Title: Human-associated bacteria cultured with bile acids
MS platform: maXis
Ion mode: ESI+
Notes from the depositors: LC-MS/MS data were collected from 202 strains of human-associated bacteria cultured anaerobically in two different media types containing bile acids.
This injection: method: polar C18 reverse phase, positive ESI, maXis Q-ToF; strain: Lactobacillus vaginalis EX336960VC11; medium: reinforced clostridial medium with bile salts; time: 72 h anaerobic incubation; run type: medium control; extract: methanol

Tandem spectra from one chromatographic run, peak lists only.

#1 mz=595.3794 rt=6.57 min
595.3825 [1000]
184.8743 [360]
252.8649 [225]
200.9398 [221]
312.3183 [196]
311.2867 [179]
347.7827 [111]
226.9375 [103]
501.1340 [94]
310.3012 [77]
313.1521 [77]
264.9123 [73]
156.0571 [71]
322.8583 [69]
204.1060 [68]
593.3694 [66]
226.8643 [65]
348.9140 [63]
184.9646 [62]
216.9338 [62]
394.2185 [62]
312.2611 [59]
331.1667 [59]
343.0480 [57]
313.2879 [56]
593.2717 [56]
90.9581 [54]
282.8369 [52]
313.3121 [52]
321.2372 [51]
495.3152 [49]
283.2577 [48]
158.9525 [46]
227.1104 [45]
592.4002 [45]
265.1712 [40]

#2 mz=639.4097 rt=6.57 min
639.4088 [1000]
311.9239 [105]
121.0440 [99]
636.4557 [99]
226.8722 [89]
325.1186 [89]
346.7851 [85]
378.9014 [85]
301.1705 [83]
164.9174 [81]
555.4949 [81]
301.1381 [79]
184.8741 [77]
158.9540 [75]
469.3102 [75]
635.8567 [75]
226.9339 [73]
284.8518 [69]
184.8548 [67]
407.2226 [67]
255.1140 [63]
357.2572 [61]
323.0448 [55]
619.4446 [53]
637.0127 [45]
160.9978 [43]

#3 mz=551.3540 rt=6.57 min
551.3527 [1000]
211.1433 [99]
269.0994 [97]
548.3945 [84]
270.9126 [60]
511.9900 [57]
326.9052 [55]
193.1462 [54]
171.0494 [52]
219.0698 [52]
120.9716 [49]
158.9445 [48]
200.9315 [46]
286.2917 [46]
257.1195 [42]
348.2099 [41]
363.2830 [41]
327.2227 [36]
438.2508 [36]
250.1727 [35]
317.1971 [30]
437.2596 [30]

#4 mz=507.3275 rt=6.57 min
507.3227 [1000]
504.3614 [175]
505.3213 [156]
410.1066 [96]
437.2496 [75]
297.9854 [73]
358.1553 [71]
123.0176 [69]
302.1628 [69]
303.0748 [69]
284.2493 [65]
480.2591 [65]
453.1187 [64]
315.1831 [62]
375.2232 [62]
271.1301 [60]
343.1411 [56]
504.3049 [55]
317.1908 [51]
484.2084 [51]
437.1858 [47]
128.9353 [45]
127.0155 [42]
490.3544 [42]
103.9643 [40]
191.1284 [40]
438.2710 [38]
445.2101 [38]

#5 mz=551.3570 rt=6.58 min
551.3599 [1000]
345.2411 [147]
438.1961 [130]
394.3168 [127]
548.3924 [125]
249.0633 [122]
307.1445 [110]
127.0219 [107]
205.1991 [92]
211.0251 [92]
348.9788 [92]
351.1565 [92]
461.3515 [90]
505.2848 [87]
223.0415 [85]
437.2523 [82]
217.0535 [80]
256.2709 [80]
549.2659 [80]
205.0343 [75]
283.0054 [75]
331.1991 [72]
348.9189 [70]
341.1646 [67]
211.0847 [65]
226.8617 [60]
346.7765 [60]
219.0023 [50]

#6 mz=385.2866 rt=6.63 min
385.2888 [1000]
94.0125 [113]
126.0368 [102]
127.9265 [98]
97.0448 [86]
175.1334 [86]
143.0701 [68]
343.2099 [68]
159.0735 [55]
261.9832 [53]
339.2346 [53]
383.2292 [53]

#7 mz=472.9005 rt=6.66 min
200.9406 [1000]
471.3195 [392]
140.0558 [169]
167.0696 [169]
270.1056 [169]
415.2775 [165]
338.9143 [143]
252.8654 [136]
454.3267 [125]
254.8176 [121]
323.2679 [121]
336.9800 [121]
309.1483 [117]
152.9865 [92]
470.3723 [88]
326.1757 [81]
425.2136 [81]
211.0664 [73]

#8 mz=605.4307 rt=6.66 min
200.9397 [1000]
128.9367 [148]
180.1258 [59]
129.9450 [55]
300.8940 [54]
602.4897 [54]
210.0566 [52]
541.2910 [51]
271.9632 [49]
352.8221 [47]
603.4176 [47]
90.9550 [45]
168.9745 [42]
188.1886 [41]
387.0941 [40]
158.9462 [35]
226.9409 [33]
589.4033 [33]
336.9186 [32]
445.7047 [29]
556.7906 [28]
603.4766 [28]
201.9435 [27]
414.4179 [27]
319.2325 [26]

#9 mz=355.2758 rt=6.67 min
355.2749 [1000]
81.0531 [163]
90.9569 [155]
96.9746 [127]
115.0398 [126]
78.9646 [114]
111.0440 [81]
176.1004 [74]
277.1420 [74]
95.0670 [71]
121.0545 [71]
111.1012 [69]
82.9227 [68]
243.8808 [66]
119.0376 [64]
125.0661 [63]
110.0887 [61]
255.1663 [61]
209.1439 [60]
105.0511 [58]
109.0821 [58]
149.0424 [58]
301.2070 [58]
201.1545 [56]
131.0392 [55]
184.8757 [53]
212.9973 [53]
161.1201 [52]
181.1110 [52]
121.0847 [48]
133.0841 [48]
185.1098 [45]
107.0661 [43]
145.0842 [35]
261.0181 [32]

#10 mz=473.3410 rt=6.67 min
473.3360 [1000]
200.9411 [749]
344.2353 [116]
331.2014 [84]
128.9386 [75]
305.1541 [73]
134.9899 [71]
470.2421 [71]
167.0677 [50]

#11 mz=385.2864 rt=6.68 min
385.2871 [1000]
184.8729 [159]
245.2208 [134]
153.1118 [101]
142.1042 [68]
287.2065 [60]
108.0392 [54]
80.9291 [47]
111.0244 [47]
383.2434 [43]
238.1402 [41]

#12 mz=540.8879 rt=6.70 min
200.9401 [1000]
256.2570 [263]
283.2546 [196]
90.9567 [166]
312.2852 [119]
201.9460 [114]
258.2666 [95]
311.2931 [95]
362.8568 [78]
538.3295 [75]
102.0733 [73]
195.0850 [70]
284.2794 [70]
378.0865 [69]
394.2000 [63]
538.5859 [63]
284.8011 [58]
336.8815 [58]
88.0558 [56]
193.0675 [56]
336.9066 [56]
285.2873 [55]
226.9417 [53]
539.2636 [53]
209.1086 [52]
225.0512 [52]
463.2774 [52]
183.1036 [50]
226.8677 [49]
320.1980 [49]
467.4684 [49]
277.2098 [46]
450.7802 [45]
174.9388 [43]
301.0575 [42]
538.5246 [39]

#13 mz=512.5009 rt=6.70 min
283.2562 [1000]
256.2554 [682]
512.5000 [629]
257.2612 [192]
284.2562 [185]
128.9366 [101]
274.2676 [97]
228.2252 [80]
102.0706 [70]
250.1487 [68]
176.0491 [67]
311.2964 [61]
289.1384 [59]
185.1404 [57]
275.2753 [57]
264.9228 [52]
422.3345 [48]
284.2930 [44]
243.9301 [40]
242.8321 [39]
184.8775 [35]

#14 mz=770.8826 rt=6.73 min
226.9402 [1000]
158.9489 [291]
437.1950 [254]
430.9212 [187]
362.9249 [139]
294.9339 [96]
90.9576 [84]
200.9439 [76]
295.8550 [76]
259.1685 [75]
768.4974 [75]
432.9645 [67]
297.1353 [66]
110.0442 [61]
310.9121 [61]
764.9769 [60]
227.9404 [57]
190.9277 [55]
431.8329 [54]
452.7473 [54]
367.0669 [52]
191.0670 [51]
362.8431 [51]
768.0204 [51]
270.9073 [49]
657.2133 [49]
712.0184 [49]
347.1179 [48]
724.8782 [48]
767.1758 [48]
589.7449 [46]
677.6939 [45]
628.5418 [43]
640.8452 [43]
378.9093 [42]
437.2488 [42]

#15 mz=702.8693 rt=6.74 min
226.9412 [1000]
90.9585 [202]
158.9508 [168]
294.8558 [129]
294.9250 [91]
430.9094 [84]
184.0570 [68]
299.0355 [66]
362.9159 [62]
568.3770 [59]
299.0043 [57]
242.8337 [53]
242.9442 [53]
336.9285 [49]
396.9789 [47]
430.1833 [47]
699.9833 [45]
159.9528 [44]
324.8018 [44]
200.9374 [42]
437.1841 [42]
554.3665 [42]
698.9770 [42]
701.3515 [42]
174.0009 [41]
364.8912 [41]
573.4236 [41]
184.8788 [40]
356.0630 [40]
557.3863 [40]
142.9329 [39]
143.0703 [37]
106.9494 [36]
226.9124 [36]
548.7565 [36]
699.4586 [36]

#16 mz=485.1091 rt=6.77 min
485.1092 [1000]
437.2596 [324]
90.9570 [151]
157.1001 [134]
438.2653 [120]
228.2225 [118]
123.0677 [114]
80.9305 [108]
224.0473 [94]
357.1612 [94]
158.9510 [92]
210.0415 [86]
240.2254 [84]
283.2605 [84]
447.2894 [81]
184.8748 [79]
256.2495 [79]
255.2335 [77]
345.2287 [77]
284.2628 [75]
237.1509 [73]
128.9378 [71]
165.1145 [71]
200.1904 [65]
237.1012 [65]
244.2528 [65]
284.8305 [65]
226.9342 [63]
211.0178 [61]
286.0355 [61]
214.9789 [57]
352.8291 [51]
284.7981 [49]
459.1950 [45]
242.0664 [41]
440.8231 [39]

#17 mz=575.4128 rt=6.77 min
575.4128 [1000]
200.9448 [152]
346.7821 [146]
573.3857 [104]
573.3413 [87]
137.0400 [83]
289.0128 [83]
437.2614 [83]
226.9557 [81]
349.2588 [81]
493.3435 [79]
140.0541 [75]
307.3193 [73]
437.1981 [71]
201.9423 [69]
254.8827 [69]
376.9516 [67]
242.9337 [65]
373.1263 [64]
158.9465 [62]
373.2277 [62]
409.0944 [62]
225.0341 [60]
209.0613 [48]
573.4880 [48]
371.1643 [46]
335.2138 [44]
352.8206 [44]
409.3076 [39]

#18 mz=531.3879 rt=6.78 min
531.3840 [1000]
90.9584 [172]
256.2516 [137]
283.2504 [100]
184.8743 [77]
278.9936 [58]
255.1249 [55]
262.8535 [54]
497.3222 [51]
157.9815 [44]
158.9441 [43]
228.9488 [43]
102.0726 [42]
227.9416 [42]
210.1694 [39]
226.9437 [36]
480.4814 [35]
264.9174 [34]
437.1786 [32]
346.7835 [30]
392.9957 [30]
529.1755 [28]
204.9752 [27]
511.3394 [27]
268.2406 [25]
529.3718 [25]

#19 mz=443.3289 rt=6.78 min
443.3298 [1000]
238.9491 [71]
293.1657 [58]
242.2052 [55]
327.1727 [51]
325.1187 [49]
341.0104 [48]
225.0325 [45]
133.0853 [43]
376.3025 [43]
263.8534 [41]

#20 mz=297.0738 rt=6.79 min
90.9578 [1000]
184.8763 [435]
158.9518 [157]
281.0456 [133]
283.0229 [119]
189.1384 [98]
226.9387 [89]
187.2089 [86]
217.1346 [75]
138.0426 [73]
159.9556 [72]
226.1650 [68]
93.0337 [65]
225.0288 [65]
245.2216 [65]
284.0255 [65]
171.0778 [63]
267.9812 [59]
248.9668 [56]
161.0845 [51]
237.0942 [42]

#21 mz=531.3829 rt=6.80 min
531.3865 [1000]
283.2585 [585]
200.9429 [207]
90.9580 [194]
192.9963 [93]
315.1512 [93]
387.1848 [90]
128.9413 [88]
249.0950 [80]
474.3329 [75]
227.8657 [73]
493.2730 [71]
215.8241 [69]
438.1909 [69]
284.2457 [68]
234.0586 [66]
319.2079 [64]
326.9347 [64]
514.3113 [64]
258.0424 [62]
268.2490 [62]
283.3003 [62]
333.2363 [62]
226.8650 [60]
226.9356 [60]
390.2135 [60]
422.7760 [60]
286.2077 [59]
443.4180 [59]
528.5027 [59]
414.3359 [57]
347.7841 [55]
259.1368 [53]
529.5035 [53]
528.2086 [49]
227.9702 [48]

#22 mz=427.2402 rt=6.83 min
158.9488 [1000]
226.9407 [469]
90.9578 [427]
427.2388 [238]
225.1543 [130]
386.7564 [114]
425.0524 [100]
315.1137 [98]
83.0396 [96]
261.1029 [96]
221.1095 [93]
362.0418 [93]
324.1122 [91]
184.8578 [86]
242.8350 [86]
253.1044 [86]
167.0899 [79]
168.0937 [77]
185.8724 [72]
357.1435 [68]
388.0396 [68]
189.0020 [65]
361.2267 [61]
359.1516 [56]
360.3187 [54]
176.0118 [47]

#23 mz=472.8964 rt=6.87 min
200.9405 [1000]
471.3257 [673]
185.9729 [112]
134.0046 [95]
125.0784 [84]
335.1732 [84]
266.0335 [80]
174.9858 [68]
198.9834 [63]
469.2674 [63]
90.9576 [61]
203.0535 [61]
375.1834 [61]
206.0708 [55]
284.2565 [55]
471.2284 [51]
430.2669 [49]
415.3008 [40]
134.9873 [38]

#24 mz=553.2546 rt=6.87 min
553.2543 [1000]
550.6239 [131]
551.6261 [68]
158.9497 [58]
420.1813 [57]
419.1896 [38]
551.3708 [33]
226.9398 [18]
551.2224 [17]
423.2746 [17]
311.2941 [16]
391.2671 [15]
403.2746 [15]
264.9171 [15]
253.2597 [14]
264.2595 [13]
283.0755 [13]
270.2366 [13]
83.0677 [13]
205.0757 [13]
258.2733 [13]
90.9582 [12]
184.8753 [12]
369.9413 [12]
314.1739 [12]
359.0578 [12]
283.2268 [11]
550.3972 [11]
281.2372 [11]
386.2117 [11]
551.5515 [10]
546.0682 [10]
551.7278 [10]
134.0509 [9]
218.9099 [9]
298.3364 [9]

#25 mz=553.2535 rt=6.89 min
553.2540 [1000]
550.6304 [196]
419.1782 [76]
551.6370 [37]
437.2541 [35]
391.2003 [33]
314.1883 [30]
311.2953 [28]
405.1512 [25]
80.9289 [21]
313.1713 [21]
509.7265 [21]
149.1131 [20]
205.0945 [20]
226.9346 [20]
236.1059 [20]
242.8407 [19]
248.1639 [19]
128.9333 [18]
298.2598 [18]
412.1824 [18]
277.1631 [18]
82.9254 [17]
435.2388 [17]
283.2514 [16]
90.9552 [16]
535.3977 [16]
184.8797 [15]
472.9485 [15]
216.9100 [15]
371.1452 [15]
437.2077 [15]
505.2461 [15]
252.8414 [14]
275.1484 [14]
298.3265 [14]

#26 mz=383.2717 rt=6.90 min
383.2694 [1000]
157.8451 [82]
115.0786 [76]
365.3202 [75]
184.8814 [67]
341.3540 [67]
126.0353 [63]
337.0412 [52]
245.1052 [50]
381.1747 [48]
80.9275 [40]

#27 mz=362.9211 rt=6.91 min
90.9571 [1000]
158.9492 [362]
226.9414 [158]
315.1376 [44]
305.2059 [39]
249.0969 [33]
247.1586 [30]
251.0368 [26]
135.1000 [25]
303.0669 [25]
159.9504 [24]
361.1446 [24]

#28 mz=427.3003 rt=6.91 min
90.9582 [1000]
427.2947 [970]
158.9500 [385]
226.9399 [339]
357.1466 [187]
425.2795 [178]
301.1267 [167]
302.1396 [97]
189.0057 [96]
184.8730 [82]
193.0739 [78]
305.0602 [67]
377.2224 [58]
425.2350 [56]
311.2888 [53]
315.1075 [53]
422.2494 [49]
110.0859 [48]
335.0686 [48]
167.0871 [41]
217.0000 [38]
364.1189 [38]
363.1350 [37]
245.1880 [36]
424.9652 [34]
425.3571 [32]

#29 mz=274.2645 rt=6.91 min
274.2645 [1000]
106.0674 [235]
254.2419 [206]
256.2527 [166]
102.0772 [80]
149.0569 [70]
230.2397 [68]
88.0581 [64]
207.1291 [57]
174.1223 [54]
97.0827 [51]
218.1437 [51]
272.3069 [50]
232.0982 [32]

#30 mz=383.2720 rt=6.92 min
383.2715 [1000]
184.8726 [120]
165.0422 [113]
381.3230 [90]
340.3514 [80]
218.0809 [76]
381.2563 [74]
82.0525 [73]
316.9672 [71]
341.2365 [71]
380.1234 [71]
381.1865 [55]
161.1165 [53]
335.0379 [53]
263.1062 [50]
322.3037 [48]
